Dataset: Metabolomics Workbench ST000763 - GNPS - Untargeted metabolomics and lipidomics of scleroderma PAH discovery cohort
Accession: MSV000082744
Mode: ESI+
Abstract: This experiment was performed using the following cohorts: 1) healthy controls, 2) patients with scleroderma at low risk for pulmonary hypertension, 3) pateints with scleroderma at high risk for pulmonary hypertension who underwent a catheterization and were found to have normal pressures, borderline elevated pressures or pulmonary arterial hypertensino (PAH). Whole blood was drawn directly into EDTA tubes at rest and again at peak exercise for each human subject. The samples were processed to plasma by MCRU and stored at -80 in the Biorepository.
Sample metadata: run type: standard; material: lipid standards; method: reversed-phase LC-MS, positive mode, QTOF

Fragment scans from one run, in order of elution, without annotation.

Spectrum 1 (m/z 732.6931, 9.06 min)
mass=732.6988, height=100; mass=88.1133, height=14; mass=547.3324, height=2; mass=645.5936, height=1; mass=221.1412, height=1

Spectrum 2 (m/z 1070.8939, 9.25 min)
mass=680.6204, height=100; mass=413.2658, height=95; mass=1070.8965, height=84

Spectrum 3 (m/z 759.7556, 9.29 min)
mass=759.7516, height=100; mass=102.1286, height=41; mass=696.5862, height=25; mass=337.2411, height=20; mass=100.1136, height=9; mass=640.6212, height=8; mass=102.0930, height=5; mass=699.4910, height=4; mass=101.1141, height=4; mass=699.5749, height=3; mass=184.0744, height=2; mass=699.6053, height=1

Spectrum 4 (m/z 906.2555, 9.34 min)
mass=906.2568, height=100; mass=429.0885, height=16; mass=355.0704, height=12; mass=341.0177, height=5; mass=281.0512, height=4; mass=221.0838, height=3; mass=503.1039, height=2; mass=295.1051, height=1; mass=207.0315, height=1; mass=415.0356, height=1; mass=889.2332, height=1; mass=266.9987, height=1; mass=147.0654, height=1; mass=400.9896, height=1

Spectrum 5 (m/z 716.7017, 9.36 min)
mass=716.6945, height=100; mass=59.0633, height=14; mass=88.1136, height=5; mass=609.2558, height=5; mass=446.2051, height=4; mass=445.2072, height=3; mass=621.3029, height=2; mass=385.0011, height=2; mass=699.5235, height=2; mass=356.9871, height=1; mass=414.2691, height=1; mass=699.6019, height=1; mass=639.2853, height=1; mass=714.2219, height=1

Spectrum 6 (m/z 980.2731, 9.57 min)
mass=980.2767, height=100; mass=963.7275, height=14; mass=429.0886, height=11; mass=503.1078, height=10; mass=355.0699, height=8; mass=281.0517, height=8; mass=341.0188, height=4; mass=221.0843, height=3; mass=415.0359, height=2; mass=963.2548, height=2; mass=655.4910, height=1; mass=295.1035, height=1; mass=207.0329, height=1; mass=291.2328, height=1

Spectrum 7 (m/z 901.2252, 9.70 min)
mass=901.2332, height=100; mass=596.7712, height=23; mass=612.8856, height=20; mass=597.7772, height=16; mass=595.7694, height=5; mass=613.8918, height=4; mass=598.7795, height=2; mass=611.8732, height=2

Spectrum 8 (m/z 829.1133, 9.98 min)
mass=829.1128, height=100; mass=742.0089, height=38; mass=88.1135, height=22; mass=577.8543, height=2; mass=659.9349, height=2

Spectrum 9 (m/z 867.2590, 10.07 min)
mass=867.2482, height=100; mass=563.8009, height=22; mass=610.8792, height=15; mass=562.7806, height=14; mass=564.7998, height=13; mass=562.8049, height=6; mass=611.8757, height=5; mass=565.7934, height=4; mass=578.8188, height=4; mass=612.8936, height=3; mass=807.0291, height=3; mass=565.8173, height=2; mass=805.6060, height=2; mass=612.8820, height=2

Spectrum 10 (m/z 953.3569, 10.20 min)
mass=953.3467, height=100; mass=846.5518, height=32; mass=876.6049, height=10; mass=622.2912, height=8; mass=621.2914, height=8; mass=594.2515, height=6; mass=864.5466, height=6; mass=88.1141, height=5; mass=936.6651, height=4; mass=893.4838, height=4; mass=635.3401, height=3; mass=936.7222, height=3; mass=905.5947, height=3; mass=888.6513, height=3

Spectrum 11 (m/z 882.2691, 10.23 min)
mass=577.8036, height=100; mass=578.8177, height=82; mass=822.5076, height=70; mass=610.8546, height=36; mass=822.0867, height=28; mass=819.4139, height=28; mass=612.8955, height=24; mass=611.8665, height=24; mass=580.8323, height=24; mass=822.3396, height=21; mass=577.8278, height=15; mass=609.8907, height=12; mass=820.2282, height=7; mass=609.8611, height=6

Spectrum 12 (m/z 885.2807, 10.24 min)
mass=885.2896, height=100; mass=580.8252, height=34; mass=612.8859, height=23; mass=581.8289, height=20; mass=613.8879, height=20; mass=597.8738, height=13; mass=822.4343, height=5; mass=580.6735, height=4; mass=825.5017, height=3; mass=825.1124, height=3; mass=825.4652, height=3; mass=579.8137, height=2; mass=825.1620, height=2; mass=823.0886, height=2

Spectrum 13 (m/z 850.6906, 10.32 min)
mass=815.6597, height=100; mass=799.6278, height=75; mass=850.6994, height=73; mass=547.3467, height=25; mass=785.6128, height=16; mass=833.6721, height=15; mass=295.0676, height=14; mass=577.5092, height=8; mass=533.3369, height=6; mass=730.4324, height=6; mass=817.6412, height=5; mass=550.4889, height=5; mass=576.5093, height=5; mass=551.4965, height=4

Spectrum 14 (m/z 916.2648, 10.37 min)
mass=611.8773, height=100; mass=612.8842, height=93; mass=613.8904, height=48; mass=610.8720, height=14; mass=614.8948, height=6

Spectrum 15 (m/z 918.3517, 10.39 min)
mass=613.8890, height=100; mass=918.3482, height=81; mass=612.8834, height=31; mass=614.8972, height=31; mass=615.8922, height=5; mass=611.8994, height=4

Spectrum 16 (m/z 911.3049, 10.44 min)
mass=911.3086, height=100; mass=606.8445, height=23; mass=608.8553, height=22; mass=607.8553, height=21; mass=609.8660, height=14; mass=610.8691, height=14; mass=611.8774, height=9; mass=612.8834, height=5; mass=613.8911, height=1; mass=605.8414, height=1

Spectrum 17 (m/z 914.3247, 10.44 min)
mass=914.3270, height=100; mass=610.8726, height=32; mass=609.8657, height=30; mass=611.8785, height=28; mass=612.8858, height=15; mass=613.8924, height=5; mass=608.8604, height=3

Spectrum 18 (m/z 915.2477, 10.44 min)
mass=611.8812, height=100; mass=610.8736, height=75; mass=612.8862, height=60; mass=613.8943, height=24; mass=609.8691, height=10; mass=915.2343, height=7; mass=614.8931, height=3

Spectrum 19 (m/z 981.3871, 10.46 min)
mass=923.3138, height=100; mass=88.1142, height=35; mass=964.7454, height=35; mass=922.2939, height=33; mass=281.0507, height=29; mass=964.6945, height=19; mass=946.7842, height=17; mass=923.2665, height=16; mass=356.0643, height=12; mass=503.1154, height=7; mass=963.7062, height=5; mass=921.2841, height=5; mass=921.4640, height=5

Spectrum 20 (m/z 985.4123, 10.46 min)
mass=985.4079, height=100; mass=88.1138, height=11; mass=968.7362, height=2; mass=925.1888, height=2; mass=925.3035, height=2; mass=968.7889, height=1

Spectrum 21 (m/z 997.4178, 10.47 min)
mass=997.4042, height=100; mass=937.3024, height=3; mass=915.2407, height=3; mass=100.1120, height=3; mass=939.3366, height=2; mass=102.1227, height=1; mass=914.4808, height=1

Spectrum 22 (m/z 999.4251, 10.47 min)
mass=999.4158, height=100; mass=917.2576, height=5; mass=100.1141, height=4; mass=613.8763, height=4; mass=939.6373, height=3; mass=102.1291, height=1; mass=101.1175, height=1

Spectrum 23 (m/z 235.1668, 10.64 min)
mass=235.1701, height=100; mass=179.1056, height=16; mass=157.0218, height=11; mass=57.0728, height=6; mass=98.9767, height=6; mass=113.9525, height=4; mass=218.1047, height=4; mass=133.9748, height=4; mass=158.0138, height=3; mass=219.1298, height=3; mass=175.9673, height=3; mass=159.0064, height=3; mass=102.1297, height=2; mass=175.0258, height=2

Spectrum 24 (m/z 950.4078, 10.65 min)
mass=950.4047, height=100; mass=645.9466, height=49; mass=613.8897, height=24; mass=646.9493, height=5; mass=644.9404, height=4; mass=612.8845, height=2; mass=614.8921, height=2

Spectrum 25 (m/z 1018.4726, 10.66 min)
mass=1018.4768, height=100; mass=88.1126, height=12; mass=958.7357, height=6; mass=940.3777, height=2; mass=613.8737, height=1

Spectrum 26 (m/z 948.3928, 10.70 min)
mass=948.3915, height=100; mass=643.9326, height=21; mass=644.9375, height=18; mass=612.8839, height=11; mass=611.8783, height=9; mass=645.9374, height=7; mass=613.8889, height=4

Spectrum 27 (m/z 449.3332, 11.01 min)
mass=59.0631, height=100; mass=366.2169, height=3; mass=102.1305, height=3

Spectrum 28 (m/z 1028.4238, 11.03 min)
mass=1028.4343, height=100; mass=635.9374, height=78; mass=634.9314, height=48; mass=761.0217, height=12; mass=760.0140, height=5; mass=636.9435, height=4; mass=903.3531, height=4; mass=633.9247, height=3

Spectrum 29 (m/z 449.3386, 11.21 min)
mass=449.3375, height=100; mass=59.0633, height=47; mass=88.1141, height=3

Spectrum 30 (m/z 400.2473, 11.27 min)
mass=88.1138, height=100; mass=400.2503, height=43; mass=279.9328, height=12; mass=339.9684, height=10; mass=256.9647, height=7; mass=220.9169, height=6; mass=219.9200, height=5; mass=74.0989, height=5; mass=280.9513, height=4; mass=295.9403, height=3; mass=341.1685, height=3; mass=339.9973, height=3; mass=271.1548, height=3

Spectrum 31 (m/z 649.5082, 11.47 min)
mass=562.4017, height=100; mass=88.1131, height=16

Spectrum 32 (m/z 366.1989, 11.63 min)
mass=279.0926, height=100; mass=88.1133, height=44; mass=366.1994, height=22; mass=201.0464, height=12; mass=263.0172, height=4

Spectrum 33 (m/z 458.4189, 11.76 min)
mass=88.1136, height=100; mass=458.4197, height=68; mass=398.2956, height=28; mass=398.3149, height=9; mass=102.1267, height=5; mass=441.3165, height=4; mass=441.3289, height=4

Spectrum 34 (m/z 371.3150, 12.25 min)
mass=371.3140, height=100; mass=59.0635, height=63; mass=88.1133, height=47; mass=129.0548, height=34; mass=266.9879, height=25; mass=259.1873, height=25; mass=102.1297, height=23; mass=111.0438, height=17; mass=311.0124, height=16; mass=89.1148, height=13; mass=147.0638, height=9; mass=311.1642, height=8; mass=105.0297, height=6; mass=128.9516, height=5

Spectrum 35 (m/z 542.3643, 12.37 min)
mass=507.3327, height=100; mass=225.0060, height=38; mass=525.3444, height=27; mass=235.0244, height=22; mass=253.0366, height=11; mass=524.3545, height=11; mass=495.3004, height=9; mass=222.9957, height=6; mass=477.2848, height=6; mass=196.9753, height=6; mass=206.9993, height=4

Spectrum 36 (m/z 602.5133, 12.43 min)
mass=602.5133, height=100; mass=88.1133, height=47; mass=525.2218, height=3

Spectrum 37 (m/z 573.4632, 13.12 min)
mass=573.4638, height=100; mass=59.0628, height=21; mass=513.1942, height=4; mass=513.2230, height=4; mass=455.2209, height=3; mass=453.1764, height=3; mass=415.2699, height=2

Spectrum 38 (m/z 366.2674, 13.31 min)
mass=279.0931, height=100; mass=88.1132, height=48; mass=201.0467, height=11; mass=366.2620, height=11

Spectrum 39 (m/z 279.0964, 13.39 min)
mass=98.9761, height=100; mass=279.0927, height=62; mass=159.0325, height=58; mass=158.9965, height=53; mass=149.0228, height=38; mass=201.0461, height=33; mass=219.0538, height=22; mass=219.0902, height=18; mass=205.0883, height=6; mass=88.1131, height=4; mass=219.0166, height=4; mass=158.0132, height=3; mass=54.9888, height=3; mass=173.0522, height=3

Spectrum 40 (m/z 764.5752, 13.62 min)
mass=764.5689, height=100; mass=579.5348, height=35; mass=102.1286, height=10; mass=88.1136, height=2

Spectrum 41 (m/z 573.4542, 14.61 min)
mass=59.0631, height=100; mass=453.1732, height=14; mass=413.2663, height=14; mass=513.1752, height=10; mass=513.2296, height=10; mass=88.1159, height=8; mass=253.9822, height=7; mass=556.4257, height=5; mass=261.1159, height=4

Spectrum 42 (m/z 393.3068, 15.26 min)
mass=149.0232, height=100; mass=150.0264, height=100; mass=151.0283, height=64; mass=168.0375, height=11; mass=167.0334, height=10; mass=169.0393, height=10; mass=281.1648, height=9; mass=280.1636, height=8; mass=71.0878, height=5; mass=272.9448, height=4; mass=333.0190, height=4; mass=113.1316, height=3; mass=332.9571, height=3

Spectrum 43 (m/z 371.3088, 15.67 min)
mass=371.3130, height=100; mass=59.0628, height=75; mass=88.1124, height=49; mass=129.0528, height=22; mass=284.1722, height=21; mass=310.9506, height=20; mass=311.0427, height=17; mass=111.0432, height=16; mass=284.1923, height=14; mass=267.0032, height=14; mass=102.1293, height=12; mass=266.9926, height=11; mass=101.0583, height=11; mass=233.0585, height=11

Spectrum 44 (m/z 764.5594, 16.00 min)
mass=764.5692, height=100; mass=579.5344, height=30; mass=102.1285, height=10; mass=88.1127, height=1

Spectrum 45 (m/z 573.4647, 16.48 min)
mass=573.4625, height=100; mass=59.0631, height=20; mass=453.1861, height=6; mass=513.2256, height=6; mass=415.2695, height=3; mass=414.2648, height=1

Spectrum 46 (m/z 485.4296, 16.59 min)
mass=485.4275, height=100; mass=59.0638, height=38; mass=88.1141, height=29; mass=365.1435, height=21; mass=425.1799, height=8; mass=116.1419, height=4

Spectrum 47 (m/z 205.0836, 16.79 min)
mass=169.9672, height=100; mass=186.9923, height=90; mass=170.9675, height=86; mass=187.9940, height=73; mass=163.9676, height=71; mass=127.9566, height=69; mass=128.9550, height=53; mass=122.9408, height=24; mass=85.9447, height=18; mass=63.9311, height=10; mass=84.9965, height=8; mass=145.0097, height=8; mass=114.9426, height=7; mass=145.0530, height=5

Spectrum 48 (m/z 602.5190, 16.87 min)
mass=602.5160, height=100; mass=88.1131, height=52; mass=212.1194, height=3; mass=585.4359, height=2; mass=413.2500, height=2

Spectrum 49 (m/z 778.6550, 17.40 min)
mass=743.6207, height=100; mass=778.6519, height=93; mass=473.3287, height=35; mass=221.0483, height=21; mass=761.6373, height=16; mass=725.6085, height=15; mass=461.2979, height=8; mass=237.0441, height=5; mass=713.5767, height=4; mass=193.0185, height=4; mass=760.6520, height=4; mass=116.1445, height=4; mass=489.3258, height=3

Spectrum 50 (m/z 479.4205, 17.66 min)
mass=88.1133, height=100; mass=89.1165, height=23

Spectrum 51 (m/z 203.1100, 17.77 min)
mass=143.0543, height=100; mass=82.9993, height=92; mass=101.0095, height=56; mass=101.9512, height=18; mass=143.0385, height=14; mass=161.9697, height=14; mass=143.0152, height=8; mass=120.9672, height=5; mass=102.9536, height=5; mass=102.1289, height=5; mass=142.9745, height=4; mass=143.0273, height=4

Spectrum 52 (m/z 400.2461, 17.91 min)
mass=88.1131, height=100; mass=400.2483, height=66; mass=74.0979, height=9; mass=338.9677, height=7; mass=271.1520, height=7; mass=279.9410, height=6; mass=339.9692, height=6; mass=383.2868, height=6; mass=383.2667, height=6; mass=279.9159, height=6; mass=339.9337, height=5; mass=241.9643, height=4; mass=278.8566, height=4; mass=340.0131, height=3

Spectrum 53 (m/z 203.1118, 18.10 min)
mass=143.0557, height=100; mass=82.9994, height=84; mass=101.0095, height=60; mass=143.0203, height=27; mass=203.1140, height=24; mass=102.9529, height=3

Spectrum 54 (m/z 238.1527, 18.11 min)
mass=238.1545, height=100; mass=88.1120, height=58; mass=160.0378, height=40; mass=136.9231, height=28; mass=84.0833, height=15; mass=98.9800, height=10; mass=221.1583, height=10; mass=196.9175, height=10; mass=177.9573, height=9; mass=99.9755, height=9; mass=155.0770, height=9; mass=196.1147, height=6; mass=196.1503, height=6; mass=154.0549, height=6

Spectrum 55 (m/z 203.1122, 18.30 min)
mass=143.0531, height=100; mass=82.9996, height=68; mass=101.0091, height=59; mass=203.1131, height=20; mass=161.9687, height=15; mass=143.0132, height=7; mass=143.0791, height=3; mass=128.9524, height=3
